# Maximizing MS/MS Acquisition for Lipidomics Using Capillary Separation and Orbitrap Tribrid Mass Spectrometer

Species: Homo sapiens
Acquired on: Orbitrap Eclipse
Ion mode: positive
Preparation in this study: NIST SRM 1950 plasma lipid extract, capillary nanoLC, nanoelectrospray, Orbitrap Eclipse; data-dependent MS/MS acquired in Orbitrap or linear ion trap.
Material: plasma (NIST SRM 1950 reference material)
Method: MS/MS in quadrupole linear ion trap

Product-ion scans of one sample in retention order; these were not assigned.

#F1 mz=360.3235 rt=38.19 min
mz  height
301.2830  1.00
343.2820  0.97
185.1090  0.91
129.0461  0.86
98.9680  0.68
315.1120  0.63
273.1910  0.61
255.0521  0.58
121.0520  0.55
163.9850  0.53

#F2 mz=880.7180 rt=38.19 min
mz  height
184.0270  1.00
197.0390  0.65
305.9481  0.52
149.0861  0.16
109.1070  0.13
95.0080  0.13
93.0760  0.12
185.0470  0.11
587.3831  0.09
86.0860  0.09

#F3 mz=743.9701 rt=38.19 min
mz  height
184.1180  1.00
539.9540  0.67
621.9580  0.66
512.8970  0.49
497.7820  0.36
455.7480  0.24
427.8290  0.22
412.7650  0.18
579.6840  0.16
496.8411  0.16

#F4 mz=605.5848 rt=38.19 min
mz  height
299.2570  1.00
346.3091  0.99
570.6021  0.97
264.3110  0.15
265.3060  0.14
95.0191  0.12
109.0110  0.09
85.0270  0.09
81.0501  0.09
71.0390  0.09

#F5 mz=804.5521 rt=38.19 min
mz  height
621.4730  1.00
745.5281  0.36
146.9030  0.23
184.0611  0.20
86.0170  0.14
599.5460  0.12
313.2751  0.09
495.1790  0.08
551.3630  0.08
507.3960  0.04

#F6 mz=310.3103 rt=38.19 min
mz  height
101.0630  1.00
58.9681  0.69
56.9551  0.55
97.1271  0.37
68.9770  0.32
111.0150  0.23
135.0720  0.22
125.1330  0.21
265.1440  0.20
275.3150  0.20

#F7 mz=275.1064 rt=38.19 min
mz  height
105.1230  1.00
197.0081  0.57
123.0461  0.39
257.1410  0.34
57.0110  0.20
201.1321  0.18
149.0610  0.16
108.9990  0.16
107.1030  0.15
95.0640  0.13

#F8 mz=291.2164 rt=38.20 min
mz  height
121.0200  1.00
197.0820  0.48
57.0391  0.37
105.0110  0.26
123.0990  0.20
135.1721  0.18
212.9330  0.15
161.0280  0.13
273.1100  0.13
149.0380  0.12

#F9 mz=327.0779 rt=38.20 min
mz  height
221.1160  1.00
238.8410  0.76
239.1871  0.64
225.0830  0.43
98.9980  0.39
252.0051  0.11
233.8120  0.11
56.9980  0.10
72.9551  0.10
90.9271  0.09

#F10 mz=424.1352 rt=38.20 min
mz  height
99.0151  1.00
353.7520  0.11
57.0010  0.07
351.9701  0.07
381.8541  0.04
406.2110  0.04
239.1030  0.04

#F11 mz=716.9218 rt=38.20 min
mz  height
511.9670  1.00
427.8611  0.68
385.7371  0.61
579.8950  0.60
469.9370  0.56
607.0350  0.53
515.8051  0.39
426.8420  0.38
543.9250  0.38
484.7390  0.36

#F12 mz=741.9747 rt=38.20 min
mz  height
184.0490  1.00
508.9270  0.93
535.9720  0.92
493.8761  0.83
617.7230  0.69
495.5220  0.50
185.0881  0.46
618.1631  0.45
451.8510  0.42
522.9800  0.41

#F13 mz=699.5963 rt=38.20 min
mz  height
239.0381  1.00
225.0240  0.85
299.0580  0.74
240.1100  0.67
149.0271  0.59
105.0490  0.52
226.0441  0.45
300.0370  0.44
222.0450  0.34
221.1261  0.32

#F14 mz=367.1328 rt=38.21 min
mz  height
101.0250  1.00
197.0121  0.85
197.9990  0.60
58.9410  0.15
56.9540  0.14
159.0561  0.08
87.9910  0.08
308.2290  0.07
353.1470  0.06
332.1071  0.06

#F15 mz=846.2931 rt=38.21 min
mz  height
225.0710  1.00
221.1521  0.93
239.0610  0.86
369.1251  0.62
299.0041  0.42
295.1560  0.40
149.0140  0.28
286.2951  0.26
184.0701  0.23
166.9860  0.21

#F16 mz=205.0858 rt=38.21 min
mz  height
150.0260  1.00
177.8221  0.69
149.1060  0.63
188.0370  0.54
124.1400  0.37
164.0160  0.32
96.9631  0.28
90.8881  0.27
121.0611  0.27
121.8880  0.24

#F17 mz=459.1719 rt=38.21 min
mz  height
225.0490  1.00
300.0320  0.91
226.0740  0.90
383.4360  0.84
159.0650  0.78
166.9780  0.75
239.0791  0.73
148.9980  0.68
221.1290  0.47
239.8861  0.44

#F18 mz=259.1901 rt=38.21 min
mz  height
122.9900  1.00
129.1060  0.56
111.0410  0.52
98.9641  0.43
54.9791  0.40
95.0260  0.39
216.9781  0.36
109.0260  0.36
241.1040  0.34
147.0691  0.30

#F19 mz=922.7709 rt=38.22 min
mz  height
778.6830  1.00
577.6220  0.92
467.4070  0.91
80.9600  0.88
491.4880  0.72
148.9691  0.61
863.5070  0.46
654.5760  0.46
612.2261  0.42
384.4260  0.40

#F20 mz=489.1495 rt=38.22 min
mz  height
105.0381  1.00
411.1041  0.94
123.1180  0.78
418.8260  0.72
400.9770  0.37
377.1400  0.32
327.1731  0.22
345.0611  0.22
417.6911  0.19
328.1830  0.17

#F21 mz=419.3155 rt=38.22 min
mz  height
171.1260  1.00
172.1930  0.90
149.9710  0.74
56.9720  0.57
149.0350  0.56
85.0751  0.45
94.9930  0.31
72.0730  0.29
123.0380  0.27
85.9860  0.23

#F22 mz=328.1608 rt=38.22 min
mz  height
239.0880  1.00
220.9700  0.69
98.9990  0.28
224.8800  0.17
234.1190  0.14
225.2680  0.14
56.9660  0.11
91.0240  0.09
233.1490  0.08
149.0690  0.08

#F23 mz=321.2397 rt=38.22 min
mz  height
98.9700  1.00
109.1110  0.56
303.2320  0.51
57.0850  0.47
68.9930  0.46
83.0470  0.43
121.0490  0.39
81.0710  0.37
95.1041  0.31
111.1080  0.30

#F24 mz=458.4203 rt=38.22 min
mz  height
127.1270  1.00
308.3410  0.81
203.1460  0.45
181.0000  0.29
153.0640  0.21
199.1290  0.14
88.0210  0.14
315.2751  0.11
387.2371  0.11
423.4290  0.10

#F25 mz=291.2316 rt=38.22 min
mz  height
121.0670  1.00
56.9180  0.49
58.9920  0.31
197.0321  0.28
105.0200  0.27
123.0550  0.22
245.0780  0.18
199.1511  0.18
85.0421  0.18
95.0140  0.17

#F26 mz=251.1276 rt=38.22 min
mz  height
59.0230  1.00
149.0110  0.29
98.9610  0.20
233.0800  0.14
57.0180  0.13
95.0941  0.12
153.0880  0.09
135.1010  0.06
120.0920  0.05
121.0320  0.04

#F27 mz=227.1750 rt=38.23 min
mz  height
55.0111  1.00
83.0910  0.44
72.9441  0.17
209.1720  0.04
69.0040  0.03
56.9731  0.03
120.9550  0.03

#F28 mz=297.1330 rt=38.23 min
mz  height
227.0680  1.00
225.1320  0.34
73.0470  0.30
56.9711  0.29
280.9950  0.25
226.0320  0.24
229.0341  0.23
55.0181  0.21
80.9961  0.21
283.0210  0.19

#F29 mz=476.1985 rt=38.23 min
mz  height
141.9840  1.00
372.0670  0.51
227.0090  0.44
240.0710  0.43
298.0981  0.38
241.2000  0.36
225.1201  0.35
301.0970  0.33
301.9920  0.31
300.1241  0.29

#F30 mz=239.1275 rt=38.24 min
mz  height
221.0840  1.00
91.0720  0.58
73.0270  0.41
56.9880  0.36
105.0810  0.32
88.9710  0.20
95.0590  0.19
133.1591  0.16
123.1271  0.16
136.9580  0.14

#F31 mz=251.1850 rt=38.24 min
mz  height
235.1351  1.00
58.9421  0.89
234.1011  0.73
56.9960  0.67
196.1190  0.63
223.9630  0.35
101.0560  0.30
59.9450  0.26
149.0071  0.21
149.9421  0.19

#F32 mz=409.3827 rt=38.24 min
mz  height
229.0580  1.00
271.0360  0.51
95.1270  0.18
81.0180  0.15
109.0551  0.15
71.0221  0.14
111.0800  0.12
122.9950  0.12
203.0950  0.11
246.9780  0.10

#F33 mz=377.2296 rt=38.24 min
mz  height
102.0831  1.00
336.1821  0.88
105.0950  0.56
56.9420  0.39
185.0800  0.30
360.2480  0.20
318.1790  0.19
83.0660  0.17
74.0891  0.17
135.0891  0.17

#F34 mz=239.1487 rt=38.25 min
mz  height
237.1600  1.00
95.0070  0.29
220.0011  0.26
56.9151  0.25
58.9950  0.20
181.1310  0.20
219.1571  0.19
121.0721  0.18
161.0701  0.18
177.1111  0.17

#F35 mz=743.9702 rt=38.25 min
mz  height
184.0650  1.00
287.1671  0.13
623.7131  0.06
514.7980  0.06
624.1100  0.06
429.8501  0.06
440.0220  0.05
430.8090  0.05
456.8710  0.05
104.0630  0.05

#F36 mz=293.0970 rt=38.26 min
mz  height
122.9960  1.00
101.0490  0.64
148.9930  0.19
197.0650  0.14
57.0010  0.12
135.0680  0.07
209.2450  0.07
237.0701  0.07
97.0400  0.07
83.0831  0.06

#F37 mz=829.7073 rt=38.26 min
mz  height
184.0050  1.00
299.1750  0.87
646.5261  0.38
563.2980  0.31
770.6560  0.22
551.4430  0.14
86.0080  0.13
285.0891  0.12
301.1960  0.12
151.0920  0.11

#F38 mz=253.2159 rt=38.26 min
mz  height
98.9510  1.00
197.1110  0.86
57.0310  0.72
141.0280  0.52
179.0390  0.41
68.9231  0.36
235.0490  0.32
81.0021  0.30
123.1340  0.29
83.0290  0.26

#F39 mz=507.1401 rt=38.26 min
mz  height
123.0040  1.00
381.6591  0.83
124.0960  0.41
382.1461  0.29
412.0300  0.26
354.0070  0.23
104.1181  0.19
220.2310  0.18
490.1530  0.16
209.0951  0.15

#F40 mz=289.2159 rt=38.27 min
mz  height
99.0170  1.00
229.0320  0.68
271.0820  0.38
121.0700  0.38
95.1180  0.28
149.1551  0.25
124.9961  0.25
56.9480  0.24
109.0341  0.24
158.8920  0.21

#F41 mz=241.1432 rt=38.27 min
mz  height
56.9590  1.00
223.1440  0.87
69.0020  0.77
83.0240  0.67
54.9521  0.53
104.9940  0.49
185.2050  0.45
110.9510  0.44
81.0861  0.42
97.0160  0.42

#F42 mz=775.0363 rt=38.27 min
mz  height
315.3430  1.00
509.9450  0.55
714.9610  0.38
577.9480  0.37
513.8311  0.31
541.9330  0.27
425.7570  0.26
604.9811  0.22
440.7730  0.21
467.8000  0.21

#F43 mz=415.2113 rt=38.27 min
mz  height
119.0451  1.00
120.1141  0.64
345.8270  0.08
128.9490  0.07
72.8990  0.07
91.1150  0.06
70.9861  0.05
73.9350  0.05
134.9850  0.05
102.1381  0.03

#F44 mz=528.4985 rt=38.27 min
mz  height
102.1200  1.00
184.1231  0.09
85.0130  0.06
104.0840  0.05
510.3370  0.04

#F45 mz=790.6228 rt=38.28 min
mz  height
184.0280  1.00
185.0240  0.31
186.0480  0.13
731.4860  0.09
86.0321  0.06
607.6290  0.04

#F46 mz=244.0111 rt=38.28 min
mz  height
83.0991  1.00
55.0210  0.73
159.9321  0.21
72.9571  0.18
215.9910  0.13
187.9381  0.07
226.1130  0.06
111.9730  0.05
198.1021  0.04
185.8750  0.04

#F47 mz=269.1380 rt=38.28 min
mz  height
99.0780  1.00
100.0620  0.46
54.9901  0.37
57.0571  0.31
158.1231  0.21
71.0181  0.17
228.0790  0.13
95.0361  0.10
167.9991  0.10
85.0580  0.09

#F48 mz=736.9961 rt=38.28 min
mz  height
659.0840  1.00
426.7730  0.48
619.7030  0.40
468.8460  0.33
384.7161  0.33
357.0621  0.22
553.1551  0.21
620.0750  0.21
511.0300  0.18
185.0370  0.17

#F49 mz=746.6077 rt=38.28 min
mz  height
184.0840  1.00
185.0670  0.21
623.5770  0.21
287.2680  0.11
542.8821  0.07
146.9800  0.06
601.6980  0.04
124.9670  0.03
516.1910  0.03

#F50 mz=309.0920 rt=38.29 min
mz  height
59.0031  1.00
123.0691  0.47
56.9711  0.16
213.1030  0.08
81.0021  0.06
117.1290  0.06
291.2810  0.06
109.1240  0.05
95.0940  0.05
273.2721  0.05

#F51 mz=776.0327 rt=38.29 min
mz  height
510.9821  1.00
578.9150  0.56
715.9360  0.52
468.8730  0.52
384.8610  0.50
426.8310  0.49
514.7681  0.44
605.9310  0.39
542.7870  0.39
591.9321  0.30

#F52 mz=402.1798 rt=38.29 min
mz  height
296.1200  1.00
226.0620  0.86
225.1170  0.81
99.0601  0.73
240.0280  0.66
222.0810  0.55
300.0261  0.45
295.1130  0.33
220.9901  0.32
149.0691  0.31

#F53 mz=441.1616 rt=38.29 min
mz  height
99.0751  1.00
352.1560  0.42
356.7450  0.24
370.7230  0.14
158.9530  0.12
381.1500  0.11
181.0350  0.08
123.1150  0.07
81.0210  0.07
265.1911  0.06

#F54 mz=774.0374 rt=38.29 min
mz  height
221.0311  1.00
239.0291  0.99
183.9750  0.76
225.0360  0.73
299.1030  0.52
295.1170  0.48
507.9060  0.45
465.8980  0.39
524.0250  0.37
575.8151  0.37

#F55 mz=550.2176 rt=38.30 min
mz  height
384.7250  1.00
426.8510  0.59
468.9720  0.35
356.7761  0.34
510.8871  0.16
239.1330  0.09
240.1070  0.09
227.1230  0.08
241.0070  0.08
221.0840  0.07

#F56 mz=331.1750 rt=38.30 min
mz  height
99.0590  1.00
331.1790  0.39
229.0571  0.28
270.9220  0.19
108.0870  0.15
70.9581  0.11
148.8410  0.10
57.0250  0.10
313.3640  0.09
95.1251  0.08

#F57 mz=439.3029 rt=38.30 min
mz  height
439.3080  1.00
327.0510  0.96
383.1180  0.84
102.0730  0.08
379.2030  0.08
56.9501  0.07
67.0160  0.03
420.9620  0.03

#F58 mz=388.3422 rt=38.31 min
mz  height
129.0480  1.00
111.1021  0.61
146.9731  0.54
101.0700  0.20
56.9841  0.15
240.2061  0.11
227.0220  0.10
228.0751  0.10
225.9260  0.09
73.0471  0.09

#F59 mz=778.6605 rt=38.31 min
mz  height
513.8600  1.00
718.9771  0.92
271.0960  0.88
507.4080  0.87
479.4580  0.85
595.5200  0.85
184.0781  0.84
491.3701  0.83
609.0070  0.71
270.7250  0.64

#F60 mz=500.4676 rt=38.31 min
mz  height
203.1211  1.00
444.4661  0.19
198.8150  0.19
117.0170  0.17
358.7591  0.17
59.0100  0.17
56.0600  0.14
323.0940  0.14
458.3660  0.13
457.2040  0.12

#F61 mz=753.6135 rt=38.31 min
mz  height
184.0360  1.00
185.1071  0.25
186.1111  0.11
570.6511  0.08
86.0530  0.05

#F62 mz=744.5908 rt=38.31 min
mz  height
184.0201  1.00
603.6110  0.12
539.9641  0.05
621.7000  0.04
497.8720  0.03

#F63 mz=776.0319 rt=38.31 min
mz  height
512.8730  1.00
581.0390  0.64
718.0790  0.61
607.9291  0.54
428.7791  0.51
544.8480  0.51
516.8921  0.42
386.7570  0.34
470.7171  0.29
593.9460  0.24

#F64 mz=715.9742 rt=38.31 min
mz  height
426.7870  1.00
384.7780  0.98
510.9171  0.95
468.8590  0.78
578.8831  0.68
606.0320  0.51
542.9270  0.48
514.8641  0.47
483.8760  0.44
399.8200  0.40

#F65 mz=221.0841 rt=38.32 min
mz  height
149.0060  1.00
72.9721  0.26
91.0860  0.23
93.0760  0.13
177.0590  0.09
75.0350  0.08
57.0191  0.08
208.9030  0.08
120.9451  0.05
195.0980  0.04

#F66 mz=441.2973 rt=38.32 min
mz  height
98.9530  1.00
352.2661  0.21
351.9270  0.16
158.9941  0.14
381.3110  0.13
265.2190  0.12
385.0730  0.07
111.0410  0.06
81.0301  0.06
181.1340  0.06

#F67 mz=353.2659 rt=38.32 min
mz  height
99.0730  1.00
69.0290  0.87
56.8980  0.77
335.2220  0.59
100.0830  0.43
111.0351  0.31
293.2060  0.30
317.0290  0.26
85.0410  0.26
81.0830  0.23

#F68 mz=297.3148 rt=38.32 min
mz  height
226.9841  1.00
225.0810  0.35
57.0300  0.34
91.0970  0.31
72.9871  0.29
54.9700  0.27
282.9370  0.23
69.0131  0.20
81.0120  0.18
82.9800  0.18

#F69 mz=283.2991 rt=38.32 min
mz  height
142.0040  1.00
54.8931  0.12

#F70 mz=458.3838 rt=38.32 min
mz  height
127.0430  1.00
203.0940  0.92
199.0520  0.47
153.1070  0.29
88.0990  0.20
138.9901  0.18
109.0880  0.15
184.9531  0.15
194.1681  0.08
121.0690  0.08

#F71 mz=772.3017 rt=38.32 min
mz  height
184.0990  1.00
239.0770  0.23
299.0771  0.19
221.0831  0.17
225.0780  0.16
369.1581  0.11
268.2960  0.09
295.0440  0.08
167.0490  0.07
149.0310  0.06

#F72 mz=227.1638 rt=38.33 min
mz  height
54.9660  1.00
83.0650  0.52
73.0081  0.21

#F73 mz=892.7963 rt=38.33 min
mz  height
619.5050  1.00
593.5230  0.67
95.1341  0.53
577.4661  0.48
591.4700  0.33
547.4620  0.30
184.1881  0.28
285.2790  0.27
97.0511  0.25
597.3611  0.24

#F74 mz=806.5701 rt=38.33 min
mz  height
184.1030  1.00
623.5380  0.14
86.0331  0.07
747.5900  0.07
146.9420  0.04
601.5590  0.04

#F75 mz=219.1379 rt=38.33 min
mz  height
100.0680  1.00
155.9861  0.27
111.0970  0.19
112.0360  0.14
154.9490  0.13
174.2070  0.11
44.9270  0.10
101.1310  0.07
84.0061  0.06
129.0320  0.06

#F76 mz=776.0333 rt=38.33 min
mz  height
517.8320  1.00
513.9670  0.89
545.9370  0.83
608.9891  0.54
581.9310  0.51
521.3840  0.48
428.8161  0.45
444.8051  0.44
513.0590  0.43
429.8210  0.36

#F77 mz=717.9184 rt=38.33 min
mz  height
512.9130  1.00
470.9030  0.71
580.9741  0.63
428.7331  0.61
607.9020  0.43
443.8790  0.40
485.8481  0.33
544.8970  0.29
184.1081  0.25
358.9081  0.25

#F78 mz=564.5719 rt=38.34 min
mz  height
564.5800  1.00
121.0631  0.68
251.2741  0.37
71.0430  0.31
97.0810  0.28
495.0040  0.28
85.0460  0.25
68.9691  0.24
134.9991  0.24
193.0910  0.23

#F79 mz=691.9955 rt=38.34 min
mz  height
549.9760  1.00
522.8860  0.73
507.9460  0.65
465.8200  0.46
480.6720  0.36
582.0850  0.34
631.8591  0.32
424.7730  0.30
423.7380  0.29
554.8751  0.26

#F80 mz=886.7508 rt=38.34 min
mz  height
575.5081  1.00
577.6600  0.95
313.2381  0.25
603.5391  0.20
109.0400  0.11
781.5350  0.10
93.0861  0.10
147.0121  0.09
401.2790  0.09
645.3750  0.08

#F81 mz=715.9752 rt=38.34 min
mz  height
512.0040  1.00
427.7631  0.81
469.8040  0.67
606.9500  0.56
579.8881  0.56
543.8780  0.55
385.7271  0.54
515.8270  0.46
442.7881  0.39
384.8370  0.38

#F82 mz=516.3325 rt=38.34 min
mz  height
355.2880  1.00
119.0820  0.97
327.2361  0.37
85.0610  0.32
415.2350  0.30
404.0900  0.25
56.9340  0.22
74.0360  0.19
135.0131  0.19
88.0640  0.17

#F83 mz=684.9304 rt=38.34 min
mz  height
430.0030  1.00
360.0540  0.70
359.0970  0.68
356.0340  0.51
429.0880  0.37
239.1170  0.32
354.9410  0.31
553.0020  0.25
224.9921  0.20
73.0370  0.16

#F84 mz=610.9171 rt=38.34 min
mz  height
356.0450  1.00
355.0461  0.92
510.8430  0.31
426.9290  0.27
285.8081  0.22
542.9430  0.20
238.9870  0.19
221.1270  0.17
441.6690  0.14
371.9940  0.14

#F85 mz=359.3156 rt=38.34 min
mz  height
98.9781  1.00
99.9980  0.37
341.3090  0.19
270.0870  0.13
56.9680  0.12
71.0250  0.10
73.0590  0.08
109.0150  0.08
54.9510  0.08
176.8940  0.07

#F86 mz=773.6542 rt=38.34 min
mz  height
184.0231  1.00
508.9641  0.23
424.7520  0.13
649.6000  0.12
512.8400  0.12
714.2170  0.11
185.0440  0.10
540.8591  0.10
604.0471  0.10
576.9800  0.09

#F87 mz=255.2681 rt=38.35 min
mz  height
56.9191  1.00
68.9890  0.81
199.1931  0.75
195.0871  0.51
97.1120  0.46
95.0750  0.45
83.0571  0.44
70.9430  0.42
99.0010  0.40
171.0430  0.38

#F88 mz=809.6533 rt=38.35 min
mz  height
184.0500  1.00
626.6271  0.27
750.6620  0.20
185.0890  0.12
86.0750  0.08
147.0121  0.06
604.6041  0.06

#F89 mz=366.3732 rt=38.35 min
mz  height
56.9741  1.00
58.9501  0.56
82.9871  0.39
101.0360  0.37
71.0340  0.30
94.9651  0.28
96.9720  0.22
115.0450  0.21
81.0961  0.20
157.0140  0.18

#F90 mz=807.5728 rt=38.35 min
mz  height
184.1040  1.00
624.6041  0.16
185.0421  0.12
748.5911  0.08
86.0760  0.05
146.9180  0.04

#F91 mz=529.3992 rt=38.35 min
mz  height
184.0341  1.00
511.3990  0.23
102.1191  0.22

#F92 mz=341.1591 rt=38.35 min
mz  height
72.9171  1.00
91.0490  0.77
99.0021  0.63
325.1161  0.29
71.0010  0.14
56.9530  0.13
54.9620  0.12
85.1080  0.08
81.0500  0.07
75.0370  0.06

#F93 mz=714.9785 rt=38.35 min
mz  height
383.7490  1.00
425.8180  0.88
467.6710  0.56
578.0100  0.52
510.1201  0.48
605.0680  0.40
509.8110  0.39
541.8380  0.39
440.6510  0.31
468.0630  0.31

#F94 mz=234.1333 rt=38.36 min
mz  height
173.0940  1.00
154.9721  0.92
217.1470  0.85
111.0980  0.58
57.0090  0.18
101.0560  0.17
83.0690  0.16
54.9560  0.13
129.0090  0.13
70.9480  0.10

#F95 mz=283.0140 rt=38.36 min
mz  height
142.1391  1.00
88.0541  0.35
54.9271  0.11
56.9940  0.05

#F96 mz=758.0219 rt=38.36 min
mz  height
184.0721  1.00
299.0941  0.16
552.9871  0.10
415.0620  0.07
358.8660  0.06
86.0990  0.05
221.0571  0.04
225.1451  0.04
354.9980  0.04
429.0600  0.04

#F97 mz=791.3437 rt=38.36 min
mz  height
184.0950  1.00
315.3311  0.39
314.2700  0.23
775.4280  0.17
733.6430  0.06
185.1100  0.05
86.0220  0.04
263.9921  0.04
774.7300  0.04
609.4501  0.03

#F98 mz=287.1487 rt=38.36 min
mz  height
111.1470  1.00
98.9970  0.84
69.0091  0.75
160.9510  0.59
269.1650  0.48
62.9990  0.36
231.1960  0.33
135.0071  0.31
123.1400  0.29
56.9950  0.28

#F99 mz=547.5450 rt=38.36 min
mz  height
83.0640  1.00
111.0110  0.90
97.0701  0.81
237.2390  0.77
120.9871  0.61
305.1451  0.58
71.0680  0.56
68.9720  0.56
85.0090  0.56
123.0080  0.51

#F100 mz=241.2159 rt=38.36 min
mz  height
56.9841  1.00
223.1610  0.64
68.9460  0.59
82.9940  0.56
105.0011  0.47
185.0080  0.46
55.0130  0.42
109.0240  0.38
80.9640  0.36
95.1091  0.31
